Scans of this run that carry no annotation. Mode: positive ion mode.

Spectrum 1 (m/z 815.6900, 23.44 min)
intense (above 33% of base peak)	184.0489
moderate (8-33%)	185.0660 / 186.0640 / 797.7023

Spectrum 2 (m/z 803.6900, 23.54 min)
intense (above 33% of base peak)	183.9749
moderate (8-33%)	184.9817 / 784.6572 / 785.6490
faint (below 8%)	186.0098

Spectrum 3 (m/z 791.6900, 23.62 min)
intense (above 33% of base peak)	183.9659
moderate (8-33%)	184.9639 / 666.5548 / 667.6165
faint (below 8%)	186.0546 / 773.6301

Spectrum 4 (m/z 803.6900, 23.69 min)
intense (above 33% of base peak)	183.9872
moderate (8-33%)	184.9405 / 784.5729 / 785.5717

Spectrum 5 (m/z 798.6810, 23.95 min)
intense (above 33% of base peak)	780.6287
moderate (8-33%)	618.5344 / 739.5476
faint (below 8%)	636.5494

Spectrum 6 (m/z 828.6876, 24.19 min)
intense (above 33% of base peak)	184.0220
moderate (8-33%)	798.5798 / 799.4103 / 810.8474
faint (below 8%)	576.3866 / 632.5685

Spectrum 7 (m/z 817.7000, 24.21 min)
intense (above 33% of base peak)	183.9973
moderate (8-33%)	185.0322 / 186.0301 / 799.6116

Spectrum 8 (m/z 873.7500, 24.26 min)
intense (above 33% of base peak)	594.2581 / 595.3094 / 599.5231 / 813.7410 / 837.7328 / 855.2693 / 856.0530
moderate (8-33%)	268.2548 / 526.1896 / 534.3201 / 593.3486 / 615.4795 / 635.4805 / 690.6844 / 711.7436 / 789.3899 / 797.5461 / 814.7599 / 815.7002 / 838.6022 / 839.7838 / 856.9805

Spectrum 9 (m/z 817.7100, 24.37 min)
intense (above 33% of base peak)	183.9853
moderate (8-33%)	184.9830 / 186.0060 / 799.6150

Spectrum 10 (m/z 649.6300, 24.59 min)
intense (above 33% of base peak)	442.2147 / 443.2127 / 593.3278 / 631.5010
moderate (8-33%)	348.1021 / 386.1671 / 441.1848 / 444.2574 / 592.3811
faint (below 8%)	347.1526 / 349.1366 / 385.1475 / 387.1321 / 594.3207

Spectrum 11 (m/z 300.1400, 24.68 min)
intense (above 33% of base peak)	164.1028 / 168.0263 / 198.7789 / 207.8130 / 239.2118 / 240.2206 / 268.2216 / 272.2684
moderate (8-33%)	81.1055 / 94.0892 / 122.1352 / 140.0187 / 152.0143 / 155.0117 / 159.0989 / 170.1784 / 171.1104 / 202.1242 / 225.2186 / 227.2805 / 242.2083 / 285.2897

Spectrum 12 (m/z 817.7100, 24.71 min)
intense (above 33% of base peak)	183.9829
moderate (8-33%)	185.0119 / 799.6724
faint (below 8%)	757.4919

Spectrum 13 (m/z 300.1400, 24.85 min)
intense (above 33% of base peak)	240.1495 / 282.3101 / 283.2357
moderate (8-33%)	114.1084 / 135.0093 / 151.2002 / 151.8515 / 168.1725 / 199.1658 / 210.1711 / 219.2306 / 226.1439 / 227.0950 / 243.2091 / 254.2746 / 264.7137
faint (below 8%)	83.9509 / 138.0259 / 208.1225 / 242.1645 / 244.2728 / 245.1041

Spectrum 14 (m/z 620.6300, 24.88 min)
intense (above 33% of base peak)	264.2689 / 265.2721
moderate (8-33%)	250.2533 / 251.2567 / 252.2711 / 253.2724 / 266.2745 / 282.2794 / 283.2825 / 602.6213
faint (below 8%)	268.2635 / 269.2669 / 284.2850 / 354.3731 / 601.6119

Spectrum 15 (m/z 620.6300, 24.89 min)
intense (above 33% of base peak)	264.1951 / 265.1865 / 601.5504 / 602.5204
moderate (8-33%)	250.1771 / 251.1873 / 266.1837 / 589.4600
faint (below 8%)	282.1738 / 283.1739 / 355.2994 / 590.5417

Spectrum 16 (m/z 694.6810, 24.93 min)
intense (above 33% of base peak)	676.5325
moderate (8-33%)	618.5503 / 634.3489 / 636.5621 / 658.4781 / 659.4866 / 663.4026 / 677.4470
faint (below 8%)	311.2322 / 609.3696 / 635.4009

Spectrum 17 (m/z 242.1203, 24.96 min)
intense (above 33% of base peak)	182.0228 / 224.1490
moderate (8-33%)	137.0075 / 142.0508 / 181.0353 / 183.0179 / 195.9474 / 197.1694 / 200.0699 / 206.0458 / 223.1965 / 225.1771
faint (below 8%)	142.9674 / 169.0952 / 172.0913 / 184.1095 / 214.2664

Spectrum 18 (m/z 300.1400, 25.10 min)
intense (above 33% of base peak)	283.3440
moderate (8-33%)	97.0303 / 170.9492 / 185.9268 / 199.1027 / 212.0272 / 236.2911 / 239.9483
faint (below 8%)	113.0835 / 114.0221 / 237.1314 / 256.1887 / 265.0511 / 270.3080

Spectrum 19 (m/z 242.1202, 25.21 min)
intense (above 33% of base peak)	182.1075 / 224.1562
moderate (8-33%)	183.0050 / 183.9680 / 200.1008 / 223.2838 / 225.1667
faint (below 8%)	74.1003 / 81.0422 / 98.1078 / 169.0994 / 179.9373 / 181.1578

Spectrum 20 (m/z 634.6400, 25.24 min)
intense (above 33% of base peak)	264.3105 / 265.2921 / 615.6841 / 616.6046
moderate (8-33%)	266.2756 / 604.6481
faint (below 8%)	282.2962 / 283.2921 / 368.4088 / 369.4100 / 603.6569

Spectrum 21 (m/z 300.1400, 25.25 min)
intense (above 33% of base peak)	239.2385 / 240.2056 / 282.1935 / 283.1765
moderate (8-33%)	109.0007 / 123.1362 / 151.9840 / 153.0451 / 169.0261 / 211.8733 / 225.1746 / 245.1503 / 257.1395 / 258.0398 / 264.1048 / 265.1284 / 266.2890 / 276.9343
faint (below 8%)	114.1550 / 128.1410 / 207.2561

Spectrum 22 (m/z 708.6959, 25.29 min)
intense (above 33% of base peak)	632.6472 / 650.6288 / 690.6885 / 691.4714
moderate (8-33%)	411.4828 / 631.5871 / 648.5279 / 673.5875 / 689.7879
faint (below 8%)	263.2605 / 341.2329 / 364.2010 / 431.4110 / 495.4283 / 541.6631 / 634.4304 / 646.0332 / 651.6797 / 672.8259

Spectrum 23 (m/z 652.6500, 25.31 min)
intense (above 33% of base peak)	634.6496
moderate (8-33%)	265.2717 / 280.2995 / 284.2938 / 298.3103 / 309.2772
faint (below 8%)	264.2697 / 268.2985 / 316.3197 / 354.3712 / 590.3036 / 616.6406

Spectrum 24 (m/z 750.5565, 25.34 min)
intense (above 33% of base peak)	264.2686 / 432.3513 / 433.3542
moderate (8-33%)	282.2791 / 434.3579 / 450.3607 / 451.3649 / 493.3769
faint (below 8%)	252.2672 / 361.2755 / 387.2903 / 452.3689 / 469.3586 / 492.3757 / 626.5854 / 717.5779

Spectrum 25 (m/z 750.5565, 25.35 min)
intense (above 33% of base peak)	390.3098 / 432.3291 / 433.3218 / 632.5641 / 732.7430 / 750.5590
moderate (8-33%)	264.2344 / 361.3281 / 364.3327 / 434.3412 / 614.6378 / 626.5247 / 671.5624 / 672.5409 / 715.4794 / 717.5767 / 731.7548 / 733.7968
faint (below 8%)	469.3564 / 634.6252 / 663.5101 / 689.6429

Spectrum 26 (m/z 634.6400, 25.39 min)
intense (above 33% of base peak)	264.2687 / 265.2720 / 634.6486
moderate (8-33%)	252.2687 / 253.2723 / 266.2742 / 282.2792 / 283.2825 / 616.6343
faint (below 8%)	284.2848 / 368.3890

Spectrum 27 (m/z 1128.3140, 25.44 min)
intense (above 33% of base peak)	149.0450 / 221.0841 / 225.0426 / 281.0508 / 285.0093 / 299.0610 / 341.0171 / 355.0699 / 359.0283
moderate (8-33%)	147.0659 / 222.0844 / 226.0417 / 239.0941 / 267.0000 / 282.0519 / 286.0096 / 300.0619 / 342.0171 / 356.0701 / 360.0294 / 400.9823 / 415.0378

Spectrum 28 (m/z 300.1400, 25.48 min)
intense (above 33% of base peak)	282.1990 / 283.1370
moderate (8-33%)	111.0553 / 139.0694 / 157.0962 / 167.8886 / 186.1084 / 198.0219 / 208.1897 / 211.0334 / 226.2727 / 240.1805 / 270.1085 / 272.2122 / 273.1163
faint (below 8%)	97.1153 / 125.1044 / 150.1072 / 200.1190 / 218.1096 / 223.0737 / 264.1104

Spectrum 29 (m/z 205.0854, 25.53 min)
intense (above 33% of base peak)	148.9890
moderate (8-33%)	104.1207 / 105.0463 / 163.1157 / 163.9923 / 187.1930
faint (below 8%)	177.1175

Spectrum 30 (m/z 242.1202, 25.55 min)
intense (above 33% of base peak)	181.9123 / 224.1720
moderate (8-33%)	121.0770 / 169.0321 / 183.0385 / 184.1211 / 200.0841 / 206.1221 / 225.0972
faint (below 8%)	133.0829 / 142.1059 / 146.1449 / 196.1739 / 199.1772 / 203.1982

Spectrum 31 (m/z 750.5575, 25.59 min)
intense (above 33% of base peak)	390.2188 / 432.2911 / 451.2976 / 453.3760 / 479.3649 / 507.4601 / 533.4334 / 732.5781 / 733.4985
moderate (8-33%)	364.1636 / 465.3991 / 477.2640 / 491.3701 / 505.3903 / 519.4443 / 547.4243 / 561.3773 / 575.5112 / 626.5771 / 690.4913 / 715.5760 / 731.6146

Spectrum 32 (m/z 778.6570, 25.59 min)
intense (above 33% of base peak)	221.0482 / 237.0432 / 239.0582 / 253.0374 / 654.6154
moderate (8-33%)	94.9049 / 171.1168 / 209.0132 / 225.0068 / 255.0536 / 270.2092 / 414.2544 / 601.9897 / 616.3513 / 673.4603 / 764.8687
faint (below 8%)	91.8978 / 98.0492 / 152.0488 / 305.1286 / 427.4222 / 452.9119

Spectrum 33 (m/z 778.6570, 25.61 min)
intense (above 33% of base peak)	743.4630
moderate (8-33%)	760.7189 / 761.5119
faint (below 8%)	731.4822

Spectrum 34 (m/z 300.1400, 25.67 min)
intense (above 33% of base peak)	282.2371 / 283.2783
moderate (8-33%)	108.8678 / 119.0436 / 130.1302 / 170.0699 / 211.1151 / 223.1439 / 226.0262 / 230.2572 / 240.2529 / 242.2504 / 262.2955
faint (below 8%)	96.0582 / 173.0296 / 244.2671 / 268.7748

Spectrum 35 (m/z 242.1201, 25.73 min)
intense (above 33% of base peak)	181.9754 / 224.0533
moderate (8-33%)	169.1432 / 183.0305 / 199.9995 / 206.1163 / 223.1483
faint (below 8%)	98.0859 / 133.1142 / 145.0302 / 168.2203 / 184.2061 / 185.1143 / 195.9500 / 207.0600 / 214.2383

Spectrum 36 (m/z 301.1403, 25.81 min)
intense (above 33% of base peak)	170.9215 / 213.1364 / 241.1805 / 245.0278 / 283.3196
moderate (8-33%)	147.0853 / 150.0146 / 153.0355 / 159.0807 / 160.9800 / 177.9968 / 191.2247 / 239.1841 / 255.2104 / 259.2847 / 260.0970 / 269.0389 / 284.1806
faint (below 8%)	155.0901 / 169.1019 / 199.1926 / 241.9371

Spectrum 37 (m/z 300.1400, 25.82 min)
intense (above 33% of base peak)	282.1335 / 283.1635
moderate (8-33%)	100.9196 / 123.0322 / 155.9641 / 195.0914 / 254.2975 / 265.3029
faint (below 8%)	105.9488 / 137.0123 / 150.9413 / 172.2118 / 177.1041 / 182.9873 / 212.2211 / 252.2412 / 258.9868

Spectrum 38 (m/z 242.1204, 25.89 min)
intense (above 33% of base peak)	181.9896 / 224.1280
moderate (8-33%)	98.0486 / 183.0035 / 183.9796 / 196.1819 / 200.1491 / 223.2525 / 225.0479
faint (below 8%)	142.0015 / 143.1782 / 164.0448 / 195.0709 / 206.1786

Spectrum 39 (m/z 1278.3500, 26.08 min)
intense (above 33% of base peak)	280.9616 / 340.8982 / 354.9757 / 356.0367 / 429.0235 / 430.0079 / 503.1772
moderate (8-33%)	281.8593 / 283.0002 / 326.9201 / 342.1232 / 357.1113 / 431.1469 / 504.1006 / 505.1045 / 1217.9730 / 1259.9380 / 1260.9960
faint (below 8%)	343.0099 / 360.8770 / 416.0593 / 576.9285

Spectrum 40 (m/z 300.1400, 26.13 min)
intense (above 33% of base peak)	212.0505 / 272.2558 / 282.1675 / 283.2356
moderate (8-33%)	122.9932 / 129.1681 / 134.8854 / 150.1701 / 168.1378 / 171.1712 / 171.8493 / 205.2522 / 208.1814 / 209.2464 / 241.2010 / 245.0326 / 246.9180 / 254.1638 / 255.2820 / 256.9387 / 264.0811 / 265.2131

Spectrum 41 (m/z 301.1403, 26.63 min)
intense (above 33% of base peak)	240.2070 / 245.1259 / 283.2119
moderate (8-33%)	149.1780 / 159.1465 / 163.0391 / 173.1843 / 177.1350 / 181.0595 / 189.1812 / 197.0240 / 215.0940 / 237.1577 / 241.1529 / 243.0398 / 247.2059 / 253.8444 / 269.1602 / 284.2434
faint (below 8%)	161.1467 / 171.1259 / 213.8168

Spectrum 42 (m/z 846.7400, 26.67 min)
intense (above 33% of base peak)	548.4695 / 549.4498 / 829.6782
moderate (8-33%)	547.4980 / 574.4636 / 575.4629 / 600.4874 / 601.4974 / 811.6829 / 828.7796
faint (below 8%)	546.4658 / 599.5092 / 603.5667

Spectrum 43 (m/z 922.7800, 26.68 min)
intense (above 33% of base peak)	600.4397 / 601.4378 / 602.4448 / 904.6489 / 905.6399
moderate (8-33%)	599.4365 / 603.4401 / 622.4935 / 623.4303 / 624.4376 / 625.4280
faint (below 8%)	574.4232 / 626.4568 / 627.4692 / 887.6552

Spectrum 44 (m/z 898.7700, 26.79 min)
intense (above 33% of base peak)	881.7354
moderate (8-33%)	598.5229 / 599.5186 / 600.5141 / 601.5049 / 602.5169 / 881.0084
faint (below 8%)	603.5151 / 863.7248

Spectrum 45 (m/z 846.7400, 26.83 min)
intense (above 33% of base peak)	550.4128 / 551.4103 / 829.5997
moderate (8-33%)	546.3916 / 547.3851 / 548.4272 / 549.4257 / 572.4102 / 573.4162 / 574.4199 / 575.3954 / 600.4374 / 601.4226 / 811.5870
faint (below 8%)	576.4088 / 577.4502 / 602.4232 / 603.4515 / 828.7628

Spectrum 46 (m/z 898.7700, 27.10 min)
intense (above 33% of base peak)	576.5062 / 577.4956 / 881.7287
moderate (8-33%)	575.5060 / 578.5020 / 579.5210 / 599.4788 / 600.5030 / 601.4900 / 624.4984 / 625.5114 / 863.7281 / 880.8677
faint (below 8%)	287.2299 / 598.4765 / 623.4628

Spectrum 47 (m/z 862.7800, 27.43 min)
intense (above 33% of base peak)	562.4269 / 563.4344 / 564.4485 / 565.4234 / 588.4235 / 589.4302 / 602.4654 / 603.4448 / 845.6555
moderate (8-33%)	561.3948 / 575.4230 / 576.4285 / 577.4241 / 587.4054 / 590.4593 / 591.4420 / 601.4147 / 827.6367 / 844.7963
faint (below 8%)	574.4042 / 579.5189

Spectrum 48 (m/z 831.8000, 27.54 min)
intense (above 33% of base peak)	524.4760 / 525.4789 / 571.5508 / 572.5540
moderate (8-33%)	523.4722 / 570.5482
faint (below 8%)	95.0854 / 225.2210 / 226.2248 / 272.2963

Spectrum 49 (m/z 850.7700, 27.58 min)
intense (above 33% of base peak)	550.4821 / 551.4648 / 576.5054 / 577.4949 / 578.5097 / 579.4832
moderate (8-33%)	549.4587 / 575.4892 / 604.5391 / 605.5261 / 833.7239
faint (below 8%)	603.4889

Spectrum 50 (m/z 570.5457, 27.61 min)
intense (above 33% of base peak)	225.1674 / 272.2679
moderate (8-33%)	134.9861 / 271.2434 / 299.2072 / 328.3185 / 496.4794
faint (below 8%)	123.0392 / 137.0967 / 149.0297 / 151.0941 / 207.2350 / 553.4304

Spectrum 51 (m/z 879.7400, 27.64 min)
intense (above 33% of base peak)	597.5002 / 599.4990 / 623.4923 / 879.7342
moderate (8-33%)	601.5089
faint (below 8%)	575.4771 / 577.5286 / 578.5189 / 598.4622 / 600.4730 / 604.5386 / 624.4836 / 625.5048

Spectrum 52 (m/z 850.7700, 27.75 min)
intense (above 33% of base peak)	551.4660 / 552.4517 / 553.4202 / 576.4415 / 577.4260
moderate (8-33%)	549.4402 / 550.4416 / 575.4287 / 578.4433 / 579.4356 / 833.6426
faint (below 8%)	605.4464

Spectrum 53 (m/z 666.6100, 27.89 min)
intense (above 33% of base peak)	369.2882 / 370.3314 / 371.4133
moderate (8-33%)	609.3613 / 610.3632 / 648.5698 / 649.6006
faint (below 8%)	311.2523 / 553.6104 / 631.4432

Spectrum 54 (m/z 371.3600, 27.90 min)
intense (above 33% of base peak)	135.0272 / 136.0238 / 148.0480 / 162.0674 / 190.1486 / 204.1581 / 205.1599 / 216.1508 / 230.2074 / 234.1787 / 235.1841 / 244.1818 / 245.1719 / 258.2335 / 259.2321 / 260.2220 / 261.1988 / 274.2181 / 275.2276 / 288.3622 / 289.2525
moderate (8-33%)	217.1501

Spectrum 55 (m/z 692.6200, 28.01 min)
intense (above 33% of base peak)	369.3660 / 370.4141 / 371.4238 / 675.5385
moderate (8-33%)	674.5717
faint (below 8%)	521.6894 / 657.6025 / 662.1403

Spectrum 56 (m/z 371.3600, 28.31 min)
intense (above 33% of base peak)	161.0721 / 162.0852 / 204.1157 / 215.1399 / 216.1963 / 230.1302 / 243.1517 / 244.1693 / 245.1837 / 258.1836 / 259.1839 / 260.1986 / 274.2147 / 288.2264 / 289.2158
moderate (8-33%)	135.0331 / 147.0284 / 148.0281 / 176.0583 / 203.1219 / 234.1576 / 261.1795

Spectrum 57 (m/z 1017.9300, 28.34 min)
intense (above 33% of base peak)	369.3482 / 649.6012
moderate (8-33%)	647.5714
faint (below 8%)	493.4338 / 565.5048

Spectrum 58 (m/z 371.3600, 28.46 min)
intense (above 33% of base peak)	136.0135 / 148.0091 / 161.0452 / 162.0571 / 163.1199 / 176.1293 / 190.0764 / 204.1291 / 216.1498 / 234.1639 / 235.1570 / 243.1287 / 244.1434 / 245.1501 / 258.1617 / 259.1483 / 260.1624 / 261.1837 / 274.1948 / 275.1538 / 288.2106 / 289.1960

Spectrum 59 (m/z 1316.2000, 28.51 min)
intense (above 33% of base peak)	1297.9458 / 1298.9972
moderate (8-33%)	1184.1924 / 1279.8148
faint (below 8%)	364.4408 / 553.4737 / 782.7856 / 1182.8163 / 1226.4298 / 1242.2731 / 1256.1978 / 1267.0553 / 1306.7874

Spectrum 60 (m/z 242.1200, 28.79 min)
intense (above 33% of base peak)	181.9918 / 224.1177
moderate (8-33%)	169.0902 / 200.0646 / 223.2776 / 225.1632
faint (below 8%)	152.1090 / 165.1220 / 168.1261 / 178.9440 / 182.9381 / 184.1536 / 196.0981 / 197.1201

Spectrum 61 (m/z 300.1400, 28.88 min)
intense (above 33% of base peak)	254.2422 / 282.2041 / 283.1924 / 300.1426
moderate (8-33%)	97.0161 / 121.9798 / 122.9767 / 175.1251 / 202.2006 / 212.2458 / 215.1761 / 230.2715 / 236.1912 / 240.2555 / 244.1465 / 245.2618 / 250.1859 / 257.9927 / 265.2625 / 270.0417 / 272.2777
faint (below 8%)	189.1170

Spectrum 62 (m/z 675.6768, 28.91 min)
intense (above 33% of base peak)	305.2452 / 306.2485 / 307.2516 / 370.3536
moderate (8-33%)	109.1019 / 147.1164 / 161.1331 / 162.1343 / 369.3513 / 371.3582 / 658.3802
faint (below 8%)	127.1308 / 148.1188 / 360.6505 / 395.8374 / 396.1784 / 415.2733 / 517.3278 / 523.8265 / 567.7404 / 633.3486 / 660.9026

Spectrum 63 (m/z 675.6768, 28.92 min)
intense (above 33% of base peak)	305.1660 / 306.1729
moderate (8-33%)	307.2043 / 369.3417 / 657.4671
faint (below 8%)	370.4205 / 371.2612 / 615.5619 / 658.3511

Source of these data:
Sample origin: Homo sapiens
Acquired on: LTQ Velos ETD
Study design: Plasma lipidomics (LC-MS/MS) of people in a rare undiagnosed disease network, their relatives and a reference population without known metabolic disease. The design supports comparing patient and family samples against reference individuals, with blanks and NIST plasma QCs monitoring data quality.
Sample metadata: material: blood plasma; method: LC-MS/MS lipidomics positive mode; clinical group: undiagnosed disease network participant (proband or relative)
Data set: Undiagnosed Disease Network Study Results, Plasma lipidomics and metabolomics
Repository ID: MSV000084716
